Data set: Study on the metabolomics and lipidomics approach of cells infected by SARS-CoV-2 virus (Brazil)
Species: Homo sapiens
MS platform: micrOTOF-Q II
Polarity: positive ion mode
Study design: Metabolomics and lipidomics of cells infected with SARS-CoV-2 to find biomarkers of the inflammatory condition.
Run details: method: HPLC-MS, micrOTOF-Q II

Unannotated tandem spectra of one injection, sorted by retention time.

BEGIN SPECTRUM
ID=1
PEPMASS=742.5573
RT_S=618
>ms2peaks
1) 95.0887:3
2) 98.9812:3
3) 105.0622:5
4) 107.0793:3
5) 124.9987:7
6) 184.0700:8
7) 313.2690:7
8) 362.2626:3
9) 599.5002:80
10) 600.4939:52
11) 601.5109:26
12) 602.5172:10
13) 603.5357:17
14) 604.4948:3
15) 683.4556:4
16) 724.4296:4
17) 725.5494:5
18) 726.5224:3
19) 728.8522:3
20) 739.4606:3
21) 740.5146:17
22) 742.5573:100
END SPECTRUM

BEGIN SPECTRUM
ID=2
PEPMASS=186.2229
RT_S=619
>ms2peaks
1) 111.0435:10
2) 130.1524:100
3) 131.1634:15
4) 186.2195:27
END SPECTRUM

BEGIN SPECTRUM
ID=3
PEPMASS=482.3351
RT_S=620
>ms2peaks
1) 98.9774:8
2) 104.1058:32
3) 125.0012:5
4) 310.3034:11
5) 311.3148:4
6) 341.2993:100
7) 342.3051:11
8) 421.2630:6
9) 429.3256:3
10) 464.3142:6
11) 480.3284:7
END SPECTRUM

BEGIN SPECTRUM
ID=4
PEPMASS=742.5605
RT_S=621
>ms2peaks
1) 91.0488:5
2) 109.0931:3
3) 124.9961:6
4) 133.0963:2
5) 184.0751:4
6) 313.2788:4
7) 454.3098:2
8) 502.3066:2
9) 599.5034:74
10) 600.5037:32
11) 600.8212:3
12) 601.5140:31
13) 601.6867:4
14) 602.5024:3
15) 603.5258:8
16) 604.5318:6
17) 625.2966:2
18) 725.5428:4
19) 740.4984:15
20) 742.5644:100
END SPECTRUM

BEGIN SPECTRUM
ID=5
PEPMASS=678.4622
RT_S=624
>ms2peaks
1) 94.0704:2
2) 98.9812:4
3) 104.1024:4
4) 124.9999:11
5) 137.1323:4
6) 184.0770:10
7) 308.1828:3
8) 357.9538:2
9) 413.2693:3
10) 430.2787:3
11) 524.3517:3
12) 534.6560:3
13) 550.3486:3
14) 643.3772:2
15) 657.4818:2
16) 659.3072:2
17) 659.4713:2
18) 664.4210:3
19) 670.3799:3
20) 675.4640:7
21) 676.4686:16
22) 678.4687:100
END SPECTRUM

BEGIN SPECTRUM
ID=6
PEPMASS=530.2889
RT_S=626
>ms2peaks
1) 103.0350:8
2) 107.0870:4
3) 115.0469:4
4) 117.0635:7
5) 131.0787:3
6) 269.2168:5
7) 270.2353:3
8) 347.0125:3
9) 387.2782:3
10) 389.2651:100
11) 389.4241:3
12) 390.2653:14
13) 391.2716:12
14) 392.2866:4
END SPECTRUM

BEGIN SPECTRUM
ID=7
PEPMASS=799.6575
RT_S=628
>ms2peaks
1) 87.0926:13
2) 104.1108:8
3) 119.0785:8
4) 125.0019:10
5) 184.0760:16
6) 185.0600:7
7) 283.9969:7
8) 295.1999:7
9) 342.0743:8
10) 510.3514:10
11) 679.6109:8
12) 703.5470:8
13) 711.5320:7
14) 743.4617:11
15) 744.4625:7
16) 757.4462:11
17) 758.5674:15
18) 773.5615:7
19) 780.5618:8
20) 781.6215:9
21) 781.7682:11
22) 799.6632:100
END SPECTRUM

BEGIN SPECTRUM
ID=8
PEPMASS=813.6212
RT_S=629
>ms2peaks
1) 104.1007:9
2) 105.0734:7
3) 112.1268:10
4) 121.0592:6
5) 125.9957:11
6) 184.0779:23
7) 283.2350:11
8) 320.1286:7
9) 495.3922:6
10) 549.3597:7
11) 564.2642:7
12) 573.5286:8
13) 602.6659:5
14) 758.5634:40
15) 759.5579:22
16) 780.3477:7
17) 780.5287:9
18) 781.5587:7
19) 781.7799:7
20) 804.5443:9
21) 811.9503:6
22) 813.6251:100
END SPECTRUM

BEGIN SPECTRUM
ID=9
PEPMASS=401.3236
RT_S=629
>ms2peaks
1) 91.0453:12
2) 95.0816:41
3) 97.0552:14
4) 109.0895:33
5) 111.0057:15
6) 113.0933:24
7) 121.1267:17
8) 129.0832:11
9) 264.2494:30
10) 277.2103:69
11) 278.2135:25
12) 288.2352:11
13) 295.2265:100
14) 296.2295:34
15) 312.3091:14
16) 327.1914:12
17) 337.2329:12
18) 341.2829:10
19) 364.4479:13
20) 365.3096:63
21) 366.3274:15
22) 367.3443:11
END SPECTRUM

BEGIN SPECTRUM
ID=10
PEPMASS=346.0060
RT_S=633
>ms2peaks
1) 97.0747:55
2) 98.9783:22
3) 99.0881:20
4) 99.9478:19
5) 101.9594:22
6) 104.1038:24
7) 110.9270:6
8) 112.1044:59
9) 114.9285:14
10) 119.0762:16
11) 133.9761:17
12) 138.0812:8
13) 184.0017:17
14) 220.0200:12
15) 258.0125:12
16) 259.7278:12
17) 259.9163:4
18) 284.0211:18
19) 301.9203:12
20) 302.0229:100
21) 303.0180:6
22) 344.2435:19
END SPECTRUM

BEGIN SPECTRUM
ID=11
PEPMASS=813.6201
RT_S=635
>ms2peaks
1) 98.9746:10
2) 104.1108:16
3) 125.0302:10
4) 275.0632:3
5) 360.1613:7
6) 574.3539:7
7) 708.4375:3
8) 756.5552:2
9) 757.5815:8
10) 758.1204:4
11) 758.5781:42
12) 759.7215:8
13) 778.5851:6
14) 780.5615:6
15) 796.4925:6
16) 797.5956:5
17) 798.5914:4
18) 807.6581:3
19) 808.6003:4
20) 809.1932:6
21) 812.0371:3
22) 813.6219:100
END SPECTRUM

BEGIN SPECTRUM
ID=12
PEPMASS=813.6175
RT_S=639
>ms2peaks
1) 104.1116:8
2) 105.1034:4
3) 109.0983:5
4) 111.1096:5
5) 124.9948:8
6) 184.0710:24
7) 185.0835:7
8) 449.2802:4
9) 456.3491:5
10) 491.4002:5
11) 533.3685:6
12) 540.1956:6
13) 544.8373:4
14) 660.4470:5
15) 673.5083:5
16) 674.3098:4
17) 756.5644:5
18) 758.5804:39
19) 759.5595:5
20) 777.6279:6
21) 809.1256:4
22) 813.6169:100
END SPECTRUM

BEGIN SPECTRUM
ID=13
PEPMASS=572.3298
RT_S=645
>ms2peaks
1) 86.0927:6
2) 91.0409:5
3) 103.0365:9
4) 118.0996:6
5) 124.9947:23
6) 184.0717:23
7) 283.1651:9
8) 297.2654:7
9) 321.2378:7
10) 328.2160:7
11) 371.2195:45
12) 372.2463:5
13) 373.2277:12
14) 383.3744:4
15) 478.3085:5
16) 497.4471:6
17) 511.2670:8
18) 553.4247:12
19) 564.1826:6
20) 570.3106:4
21) 570.4307:7
22) 572.3216:100
END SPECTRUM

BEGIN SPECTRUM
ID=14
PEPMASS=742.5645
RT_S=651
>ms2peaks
1) 98.9862:5
2) 124.9911:4
3) 137.0563:3
4) 184.0744:8
5) 257.2263:3
6) 264.2654:2
7) 337.2619:3
8) 339.3932:3
9) 378.1182:3
10) 380.8288:3
11) 441.3152:3
12) 468.9485:3
13) 525.5196:3
14) 547.3289:7
15) 599.4895:35
16) 600.5065:15
17) 601.5030:15
18) 602.5195:5
19) 603.5385:10
20) 637.2716:2
21) 740.4988:9
22) 742.5665:100
END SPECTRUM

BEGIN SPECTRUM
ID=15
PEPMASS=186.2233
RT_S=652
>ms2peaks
1) 128.1272:15
2) 130.1559:100
3) 131.1649:15
END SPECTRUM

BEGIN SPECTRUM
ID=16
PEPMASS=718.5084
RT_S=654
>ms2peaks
1) 98.9787:2
2) 100.0725:2
3) 107.0698:2
4) 116.0713:2
5) 125.0055:5
6) 184.0734:9
7) 266.1139:2
8) 319.2045:2
9) 434.2104:2
10) 503.2919:8
11) 561.4200:2
12) 575.5297:4
13) 577.5194:5
14) 626.1041:2
15) 633.4379:2
16) 701.4278:2
17) 704.5032:3
18) 705.4601:3
19) 715.4683:7
20) 715.6401:2
21) 716.4921:46
22) 718.5043:100
END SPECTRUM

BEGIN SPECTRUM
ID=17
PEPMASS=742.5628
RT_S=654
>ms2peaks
1) 104.1092:6
2) 125.0000:5
3) 135.1109:3
4) 184.0665:8
5) 282.2593:2
6) 308.2677:3
7) 358.2084:2
8) 369.2809:3
9) 460.2901:2
10) 512.2667:2
11) 547.3200:2
12) 599.4930:20
13) 600.4975:19
14) 601.5100:16
15) 602.5097:14
16) 603.5172:7
17) 604.5286:3
18) 684.5275:3
19) 707.3994:3
20) 727.5787:3
21) 740.4719:15
22) 742.5630:100
END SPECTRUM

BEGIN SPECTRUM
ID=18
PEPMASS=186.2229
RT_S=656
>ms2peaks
1) 128.1360:18
2) 129.9552:6
3) 130.1593:100
4) 131.1614:22
5) 186.2218:20
END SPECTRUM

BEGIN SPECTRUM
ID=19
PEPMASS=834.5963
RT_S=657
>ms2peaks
1) 104.1020:19
2) 107.0755:8
3) 109.1210:8
4) 125.0015:10
5) 184.0756:42
6) 185.0716:8
7) 437.3015:7
8) 443.2378:10
9) 491.2487:7
10) 551.5779:8
11) 621.4162:6
12) 653.6064:13
13) 654.5001:11
14) 666.4457:9
15) 679.4539:6
16) 765.6625:6
17) 779.4860:7
18) 780.5511:15
19) 797.5134:10
20) 818.5678:11
21) 831.7078:9
22) 834.6054:100
END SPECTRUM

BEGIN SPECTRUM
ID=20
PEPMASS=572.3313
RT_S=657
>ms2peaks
1) 98.9822:18
2) 125.0038:40
3) 125.9970:9
4) 184.0762:9
5) 279.0701:7
6) 296.2419:2
7) 315.0907:6
8) 354.2213:6
9) 371.2318:19
10) 372.2245:7
11) 372.4054:2
12) 453.0493:5
13) 504.3336:7
14) 536.2398:8
15) 553.4166:5
16) 570.3027:13
17) 570.6642:2
18) 572.3353:100
END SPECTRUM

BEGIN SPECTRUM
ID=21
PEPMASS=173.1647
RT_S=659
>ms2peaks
1) 51.0935:5
2) 102.0309:20
3) 130.1493:100
END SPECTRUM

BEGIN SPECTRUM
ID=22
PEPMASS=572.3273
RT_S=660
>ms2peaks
1) 110.1064:6
2) 117.0986:8
3) 124.9994:38
4) 184.0731:7
5) 252.0163:6
6) 289.0577:2
7) 328.1942:5
8) 354.2028:3
9) 370.6858:2
10) 371.2234:23
11) 371.4110:2
12) 372.2368:7
13) 381.2480:1
14) 407.3354:4
15) 409.1077:4
16) 431.9554:8
17) 501.5529:3
18) 552.3223:6
19) 569.4161:2
20) 570.3264:18
21) 570.7704:4
22) 572.3329:100
END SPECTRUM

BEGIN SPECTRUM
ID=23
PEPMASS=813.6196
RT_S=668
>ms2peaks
1) 91.0487:7
2) 104.1035:8
3) 124.9953:13
4) 184.0739:8
5) 186.0787:7
6) 224.2251:6
7) 367.3182:7
8) 454.7219:6
9) 490.3683:5
10) 500.7154:6
11) 524.3525:5
12) 606.3203:5
13) 644.4467:6
14) 660.4653:6
15) 753.6222:6
16) 757.4819:7
17) 758.5615:54
18) 758.7825:6
19) 759.5704:17
20) 773.2181:7
21) 796.7461:5
22) 813.6177:100
END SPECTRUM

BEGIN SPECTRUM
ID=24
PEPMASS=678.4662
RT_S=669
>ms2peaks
1) 98.9746:2
2) 125.0011:4
3) 184.0769:6
4) 286.2085:2
5) 289.9894:2
6) 508.1645:1
7) 513.3094:1
8) 535.3229:2
9) 546.3356:1
10) 547.3667:2
11) 562.4800:2
12) 571.2919:1
13) 572.3190:2
14) 583.3951:2
15) 659.4695:2
16) 661.4305:3
17) 661.5776:2
18) 663.4500:3
19) 664.4270:4
20) 675.4470:7
21) 676.4410:42
22) 678.4658:100
END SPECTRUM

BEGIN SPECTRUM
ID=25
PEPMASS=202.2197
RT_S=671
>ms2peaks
1) 98.0893:4
2) 100.1085:65
3) 128.1335:5
4) 142.1577:100
5) 143.1608:17
6) 146.1615:6
7) 147.1660:5
8) 184.2016:6
9) 202.2235:4
END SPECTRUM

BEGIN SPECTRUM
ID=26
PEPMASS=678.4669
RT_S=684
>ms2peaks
1) 98.9838:4
2) 104.1071:4
3) 109.1031:2
4) 124.9976:5
5) 184.0904:3
6) 299.0646:2
7) 363.2313:3
8) 392.2784:2
9) 524.3578:2
10) 659.3922:4
11) 663.4900:2
12) 675.4361:4
13) 675.5717:2
14) 676.1978:2
15) 676.4439:70
16) 676.7497:6
17) 678.4692:100
END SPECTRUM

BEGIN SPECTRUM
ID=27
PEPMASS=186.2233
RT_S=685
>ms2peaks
1) 130.1594:100
2) 131.1355:3
3) 132.1519:9
4) 186.2211:33
END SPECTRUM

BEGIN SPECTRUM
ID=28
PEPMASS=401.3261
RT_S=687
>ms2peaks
1) 91.0498:16
2) 95.0796:21
3) 99.0718:16
4) 107.0826:13
5) 109.0996:13
6) 124.9980:12
7) 125.0984:18
8) 131.0904:13
9) 142.1611:25
10) 259.1843:14
11) 277.2133:100
12) 295.2284:57
13) 296.2194:29
14) 299.2496:25
15) 300.1683:13
16) 302.2766:13
17) 327.2065:13
18) 336.2756:13
19) 365.3109:69
20) 366.3020:19
21) 383.3124:13
22) 385.3419:35
END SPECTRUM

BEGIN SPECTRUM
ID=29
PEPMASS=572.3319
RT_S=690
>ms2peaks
1) 98.9821:12
2) 109.0970:8
3) 124.9937:36
4) 184.0694:19
5) 279.2290:7
6) 317.7883:9
7) 327.1737:6
8) 365.3028:6
9) 367.2637:6
10) 371.2306:33
11) 371.3514:16
12) 372.2310:12
13) 373.2196:7
14) 382.2773:6
15) 383.3210:6
16) 387.2732:6
17) 400.3580:8
18) 417.4156:9
19) 511.2081:7
20) 513.2442:8
21) 570.4073:8
22) 572.3351:100
END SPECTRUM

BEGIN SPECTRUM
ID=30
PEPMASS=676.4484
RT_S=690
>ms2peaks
1) 98.9787:4
2) 104.1005:5
3) 121.0940:3
4) 124.9955:14
5) 184.0694:12
6) 308.2876:3
7) 384.3513:3
8) 446.3471:3
9) 453.2917:4
10) 460.2644:4
11) 468.3715:4
12) 614.3391:3
13) 631.4670:5
14) 644.4622:3
15) 653.8032:4
16) 656.5894:3
17) 657.4594:4
18) 659.4246:6
19) 661.4314:4
20) 663.4416:5
21) 674.4381:41
22) 676.4481:100
END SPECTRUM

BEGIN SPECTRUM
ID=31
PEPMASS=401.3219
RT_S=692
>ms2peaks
1) 109.0898:15
2) 117.0668:11
3) 121.0941:19
4) 139.0064:11
5) 147.1248:14
6) 184.1355:16
7) 259.2102:22
8) 277.2161:26
9) 278.2338:21
10) 295.2274:100
11) 299.1623:13
12) 319.2969:14
13) 347.2742:17
14) 351.3085:16
15) 355.3422:11
16) 365.2906:11
17) 366.3018:13
18) 367.3428:18
19) 369.3220:15
20) 383.3474:24
21) 384.3340:15
22) 385.3547:11
END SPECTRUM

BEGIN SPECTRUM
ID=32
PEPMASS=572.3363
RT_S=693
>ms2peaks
1) 98.9822:5
2) 104.1051:16
3) 125.0005:22
4) 133.0819:7
5) 269.2184:5
6) 295.2172:5
7) 312.1569:6
8) 317.0171:6
9) 353.2256:6
10) 356.1235:6
11) 371.2357:23
12) 372.2393:8
13) 385.3166:5
14) 389.2695:5
15) 405.9359:5
16) 431.2201:7
17) 434.2810:5
18) 459.3726:5
19) 535.4528:10
20) 554.4363:8
21) 557.3116:7
22) 572.3317:100
END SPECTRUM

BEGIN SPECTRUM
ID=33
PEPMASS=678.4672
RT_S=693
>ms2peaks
1) 93.0570:3
2) 99.0002:4
3) 124.9966:12
4) 184.0757:4
5) 268.2005:3
6) 289.2607:3
7) 327.1793:3
8) 411.2781:3
9) 412.2066:3
10) 475.3091:3
11) 533.3301:3
12) 607.3835:3
13) 620.4234:3
14) 659.4157:3
15) 660.4229:3
16) 660.5532:3
17) 661.4307:5
18) 663.4361:3
19) 664.4372:3
20) 675.4344:3
21) 676.4472:44
22) 678.4641:100
END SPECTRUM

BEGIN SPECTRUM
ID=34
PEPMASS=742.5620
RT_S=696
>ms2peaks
1) 98.9851:4
2) 105.0370:5
3) 184.1107:9
4) 291.2299:4
5) 420.3713:4
6) 426.4201:5
7) 454.2902:6
8) 504.2164:4
9) 541.3384:4
10) 557.3953:4
11) 599.4988:10
12) 600.5347:4
13) 601.5376:11
14) 603.5094:8
15) 645.4623:10
16) 657.5016:5
17) 681.4072:9
18) 682.4142:6
19) 698.4431:5
20) 739.4675:8
21) 740.5011:40
22) 742.5601:100
END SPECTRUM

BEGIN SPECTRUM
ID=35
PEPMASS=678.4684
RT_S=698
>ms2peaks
1) 87.0958:2
2) 97.0555:2
3) 104.0938:3
4) 125.0003:9
5) 125.9979:2
6) 147.1170:3
7) 184.0734:12
8) 185.0785:2
9) 212.1546:3
10) 308.2382:2
11) 347.0122:2
12) 347.2387:2
13) 536.3284:2
14) 590.3638:2
15) 624.4304:2
16) 632.6191:2
17) 659.3978:8
18) 660.4872:2
19) 661.4246:3
20) 662.4162:2
21) 676.4578:53
22) 678.4721:100
END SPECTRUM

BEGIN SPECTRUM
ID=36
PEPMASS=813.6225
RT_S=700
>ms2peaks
1) 104.1079:7
2) 109.0877:7
3) 124.9955:30
4) 146.9974:7
5) 184.0770:9
6) 269.1861:9
7) 279.2679:10
8) 290.2503:10
9) 399.3525:7
10) 429.2485:9
11) 441.3062:7
12) 572.5434:6
13) 620.4914:8
14) 749.5178:9
15) 751.5118:8
16) 757.6114:8
17) 758.5583:80
18) 759.5450:17
19) 760.5587:11
20) 778.1282:6
21) 799.6335:8
22) 813.6153:100
END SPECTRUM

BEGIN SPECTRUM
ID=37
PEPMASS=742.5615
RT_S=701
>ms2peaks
1) 91.0427:4
2) 104.1033:8
3) 124.9957:14
4) 126.1412:4
5) 165.1384:4
6) 184.0677:8
7) 281.1136:4
8) 306.2108:4
9) 309.2685:4
10) 310.2929:3
11) 315.0939:4
12) 389.2640:4
13) 502.3428:4
14) 659.4459:4
15) 681.4730:4
16) 685.5025:4
17) 726.4557:6
18) 727.4556:4
19) 738.9526:4
20) 739.5508:4
21) 740.4949:24
22) 742.5592:100
END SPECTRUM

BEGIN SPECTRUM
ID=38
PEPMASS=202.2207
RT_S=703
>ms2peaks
1) 100.1092:88
2) 101.1117:13
3) 129.1466:4
4) 142.1596:100
5) 143.1647:15
6) 146.1512:7
END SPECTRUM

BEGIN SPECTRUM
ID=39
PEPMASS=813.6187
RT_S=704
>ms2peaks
1) 104.1045:9
2) 115.0702:11
3) 121.0971:8
4) 124.9988:34
5) 125.9995:6
6) 184.0723:6
7) 185.1241:6
8) 337.0376:7
9) 423.2951:6
10) 426.2757:10
11) 505.3675:5
12) 548.5468:9
13) 607.3782:7
14) 620.4390:9
15) 755.4868:10
16) 755.6138:7
17) 758.5640:100
18) 759.5618:10
19) 760.6454:6
20) 786.5754:6
21) 799.6151:8
22) 813.6251:83
END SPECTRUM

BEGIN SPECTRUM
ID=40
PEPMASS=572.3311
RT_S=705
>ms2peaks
1) 105.0580:9
2) 117.0878:8
3) 124.9979:26
4) 125.9967:12
5) 173.1708:9
6) 286.1064:13
7) 317.2760:8
8) 327.1841:7
9) 371.2264:42
10) 372.2287:16
11) 381.3274:6
12) 391.3292:6
13) 395.2315:5
14) 481.3932:6
15) 482.7839:7
16) 513.2403:7
17) 525.4894:8
18) 539.3842:8
19) 553.4531:6
20) 558.4547:8
21) 570.5927:12
22) 572.3334:100
END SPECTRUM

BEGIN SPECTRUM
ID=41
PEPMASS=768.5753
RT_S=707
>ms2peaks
1) 105.1214:2
2) 107.0997:2
3) 121.1119:2
4) 124.9928:7
5) 184.0755:11
6) 291.2178:2
7) 292.2889:2
8) 349.2408:2
9) 361.2773:1
10) 371.2280:2
11) 499.3141:1
12) 625.5162:7
13) 626.5095:3
14) 627.5312:34
15) 628.5337:13
16) 629.5432:4
17) 630.5539:5
18) 758.5660:6
19) 759.5504:3
20) 760.5792:2
21) 766.5653:15
22) 768.5786:100
END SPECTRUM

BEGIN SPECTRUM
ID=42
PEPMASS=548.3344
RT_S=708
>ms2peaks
1) 98.9823:13
2) 124.9975:27
3) 184.0685:11
4) 217.2378:14
5) 267.1890:10
6) 298.3427:37
7) 305.1340:13
8) 305.2422:16
9) 341.3127:13
10) 345.9937:13
11) 355.1458:11
12) 401.2635:15
13) 405.3428:19
14) 487.2659:15
15) 528.3628:11
16) 529.3450:15
17) 530.4971:17
18) 539.5186:16
19) 545.3153:13
20) 546.3474:12
21) 546.6273:12
22) 548.3307:100
END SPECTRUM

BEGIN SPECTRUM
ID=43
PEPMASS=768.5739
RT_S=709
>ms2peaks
1) 104.1065:6
2) 123.0984:3
3) 125.0014:4
4) 129.0643:2
5) 184.0838:4
6) 185.0686:2
7) 295.1740:2
8) 312.3120:2
9) 380.3763:2
10) 484.3503:2
11) 499.7372:2
12) 575.4952:2
13) 625.5131:3
14) 627.5334:26
15) 628.5345:17
16) 629.5632:4
17) 752.6678:3
18) 756.5505:2
19) 758.5941:2
20) 759.5629:2
21) 766.5653:16
22) 768.5773:100
END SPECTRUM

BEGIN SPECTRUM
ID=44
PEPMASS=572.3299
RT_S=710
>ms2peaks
1) 95.0830:6
2) 98.9766:14
3) 104.1048:10
4) 124.9946:37
5) 130.1646:6
6) 133.1146:7
7) 143.0161:7
8) 184.0836:12
9) 281.2185:9
10) 286.1217:6
11) 300.1557:7
12) 371.2192:46
13) 373.2143:6
14) 418.2917:6
15) 426.3367:6
16) 451.3361:5
17) 525.3097:6
18) 538.3905:5
19) 553.4521:12
20) 570.3293:7
21) 570.5295:7
22) 572.3237:100
END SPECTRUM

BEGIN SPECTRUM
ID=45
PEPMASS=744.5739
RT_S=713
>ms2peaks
1) 115.0779:5
2) 125.0027:8
3) 133.0759:8
4) 184.0915:6
5) 185.0819:7
6) 313.3040:5
7) 315.0841:6
8) 334.7670:7
9) 357.3628:9
10) 367.2858:8
11) 383.2404:5
12) 503.2858:9
13) 552.4379:6
14) 602.4937:9
15) 647.4149:7
16) 686.4999:5
17) 725.4799:7
18) 727.5375:34
19) 728.5278:7
20) 730.5222:5
21) 742.5678:55
22) 744.5728:100
END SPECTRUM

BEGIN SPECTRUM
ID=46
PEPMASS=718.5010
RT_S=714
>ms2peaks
1) 124.8989:3
2) 124.9949:5
3) 133.0837:3
4) 146.9748:3
5) 184.0600:6
6) 323.1285:4
7) 403.4044:3
8) 423.3111:3
9) 446.3297:3
10) 503.3231:5
11) 504.2944:3
12) 576.4990:5
13) 631.4183:4
14) 632.4136:3
15) 644.4459:3
16) 672.4208:5
17) 698.4447:4
18) 699.4243:4
19) 701.4610:8
20) 715.5686:3
21) 716.4858:78
22) 718.5034:100
END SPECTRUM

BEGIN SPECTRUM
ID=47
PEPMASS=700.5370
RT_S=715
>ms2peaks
1) 98.9799:18
2) 115.0690:22
3) 125.0029:23
4) 184.0841:18
5) 291.2082:18
6) 313.3079:12
7) 355.0693:21
8) 357.3529:16
9) 371.0995:21
10) 372.1039:15
11) 386.1561:12
12) 429.0714:17
13) 460.2695:12
14) 469.2800:12
15) 503.3059:28
16) 559.4597:12
17) 586.4400:14
18) 644.4549:20
19) 683.5206:100
20) 684.5444:25
21) 685.5046:26
22) 698.4275:40
END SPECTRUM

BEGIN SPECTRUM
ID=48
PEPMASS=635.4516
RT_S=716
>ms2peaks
1) 121.0763:31
2) 282.2516:32
3) 288.1455:38
4) 298.1378:65
5) 299.1253:59
6) 299.2166:31
7) 300.1334:47
8) 337.2708:60
9) 338.2836:29
10) 349.2828:34
11) 437.1808:34
12) 472.1884:29
13) 482.3737:37
14) 493.3338:44
15) 511.3587:55
16) 575.3493:31
17) 582.2455:44
18) 586.4224:38
19) 618.4034:40
20) 619.3687:100
21) 620.4103:64
22) 633.4334:68
END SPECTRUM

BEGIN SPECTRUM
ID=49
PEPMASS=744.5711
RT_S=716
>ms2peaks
1) 105.0677:7
2) 261.2357:6
3) 327.2110:5
4) 356.8964:5
5) 401.3255:5
6) 407.0972:5
7) 450.8420:5
8) 467.3784:5
9) 503.3114:5
10) 534.4360:6
11) 551.4597:6
12) 620.4526:6
13) 648.3864:12
14) 662.4524:10
15) 681.3906:6
16) 683.5119:6
17) 684.4506:6
18) 726.5331:7
19) 727.5665:25
20) 728.5585:6
21) 742.5376:42
22) 744.5762:100
END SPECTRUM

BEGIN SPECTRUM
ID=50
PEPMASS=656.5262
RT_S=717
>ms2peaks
1) 109.0979:11
2) 121.1007:10
3) 124.9984:11
4) 139.0332:9
5) 283.2555:10
6) 309.2796:8
7) 310.2754:12
8) 311.2009:9
9) 313.2936:10
10) 357.3257:8
11) 371.2244:8
12) 415.2431:15
13) 459.2800:34
14) 460.2797:7
15) 481.4188:8
16) 551.4330:8
17) 620.4034:11
18) 639.5059:72
19) 640.4978:31
20) 640.6518:8
21) 641.4534:9
22) 656.5284:100
END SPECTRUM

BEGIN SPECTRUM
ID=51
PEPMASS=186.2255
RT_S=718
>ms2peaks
1) 124.0667:8
2) 129.1387:10
3) 130.1568:100
4) 131.0924:3
5) 131.1558:12
END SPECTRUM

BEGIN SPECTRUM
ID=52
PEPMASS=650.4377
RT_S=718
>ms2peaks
1) 86.0943:4
2) 119.0834:3
3) 124.9994:3
4) 133.0838:3
5) 184.0818:3
6) 287.1470:3
7) 301.1140:6
8) 303.1364:3
9) 309.2935:3
10) 343.3139:3
11) 395.1740:3
12) 435.2636:3
13) 498.3650:6
14) 552.6056:3
15) 571.2722:3
16) 582.2268:3
17) 583.2638:3
18) 615.2196:3
19) 633.6426:6
20) 641.6918:3
21) 648.3739:5
22) 650.4318:100
END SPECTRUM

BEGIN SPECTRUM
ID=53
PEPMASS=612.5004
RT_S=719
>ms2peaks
1) 133.0974:27
2) 280.2432:19
3) 281.0443:22
4) 285.0107:31
5) 313.3150:32
6) 355.0659:100
7) 356.0764:32
8) 357.0612:34
9) 358.0601:23
10) 358.3351:25
11) 360.3216:18
12) 371.2250:32
13) 372.2316:20
14) 415.2523:97
15) 416.2560:55
16) 577.5033:30
17) 582.2410:54
18) 584.2573:19
19) 595.4783:82
20) 596.4808:36
21) 597.2361:36
22) 597.4745:25
END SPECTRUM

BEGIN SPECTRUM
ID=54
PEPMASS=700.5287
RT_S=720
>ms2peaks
1) 98.9973:33
2) 117.0872:33
3) 125.0001:100
4) 284.6917:50
5) 301.1175:55
6) 331.1277:35
7) 345.2251:42
8) 349.2548:55
9) 355.0744:36
10) 371.1002:37
11) 387.1087:33
12) 408.2912:33
13) 412.2926:44
14) 459.2732:42
15) 460.2661:35
16) 465.3661:46
17) 490.3710:33
18) 503.3084:88
19) 533.3246:36
20) 683.5177:60
21) 684.5960:33
22) 696.5535:35
END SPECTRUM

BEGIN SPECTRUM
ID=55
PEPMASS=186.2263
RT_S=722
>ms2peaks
1) 104.0460:12
2) 116.9858:21
3) 130.1552:100
4) 186.2259:28
END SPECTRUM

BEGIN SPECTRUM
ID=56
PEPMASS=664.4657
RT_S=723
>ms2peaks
1) 256.1830:45
2) 301.1367:50
3) 317.0987:46
4) 377.2469:66
5) 383.1277:89
6) 393.2750:48
7) 435.2834:45
8) 436.8405:46
9) 452.3302:59
10) 453.2953:55
11) 551.3400:48
12) 568.4000:50
13) 584.3895:59
14) 586.4152:63
15) 607.3804:82
16) 613.2606:51
17) 644.4649:100
18) 646.4409:61
19) 648.3914:46
20) 649.4199:84
21) 650.4556:77
22) 662.5057:77
END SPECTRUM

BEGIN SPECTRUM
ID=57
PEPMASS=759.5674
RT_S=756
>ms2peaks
1) 104.1054:4
2) 124.9574:2
3) 163.0310:5
4) 184.0762:5
5) 185.0721:4
6) 225.0889:5
7) 300.1326:5
8) 341.0293:4
9) 357.8138:2
10) 360.0689:2
11) 490.8176:3
12) 493.8112:6
13) 502.3172:3
14) 520.0396:4
15) 520.3336:4
16) 621.8737:5
17) 638.1237:4
18) 644.4725:4
19) 754.5223:2
20) 757.5594:5
21) 758.0266:5
22) 759.5690:100
END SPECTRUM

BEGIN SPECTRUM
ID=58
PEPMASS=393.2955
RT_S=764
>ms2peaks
1) 121.0260:79
2) 152.1429:17
3) 281.1693:58
4) 282.1738:43
5) 391.3018:100
END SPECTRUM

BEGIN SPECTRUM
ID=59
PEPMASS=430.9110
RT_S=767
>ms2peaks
1) 158.9657:100
2) 211.3400:11
3) 294.9371:7
4) 402.3011:4
END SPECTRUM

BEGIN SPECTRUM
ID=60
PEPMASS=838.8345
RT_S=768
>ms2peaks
1) 158.9688:5
2) 159.9733:4
3) 294.9326:13
4) 362.9207:6
5) 430.9108:100
6) 431.9219:23
7) 432.9072:6
8) 566.8888:6
9) 568.8740:3
10) 601.4678:3
END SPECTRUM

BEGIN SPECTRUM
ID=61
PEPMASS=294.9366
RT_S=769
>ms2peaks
1) 75.9068:11
2) 115.9624:10
3) 158.1713:5
4) 158.9657:100
5) 279.7690:6
END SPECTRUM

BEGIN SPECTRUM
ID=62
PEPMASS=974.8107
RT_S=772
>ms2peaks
1) 158.9585:4
2) 430.9140:100
3) 431.9154:18
4) 432.9208:5
5) 566.8771:7
6) 702.8621:12
END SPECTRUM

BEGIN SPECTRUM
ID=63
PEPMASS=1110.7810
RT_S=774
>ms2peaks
1) 158.9653:10
2) 430.9111:100
3) 431.9107:8
4) 566.8860:26
5) 702.8627:22
6) 838.8398:40
7) 839.8431:8
8) 974.8196:4
END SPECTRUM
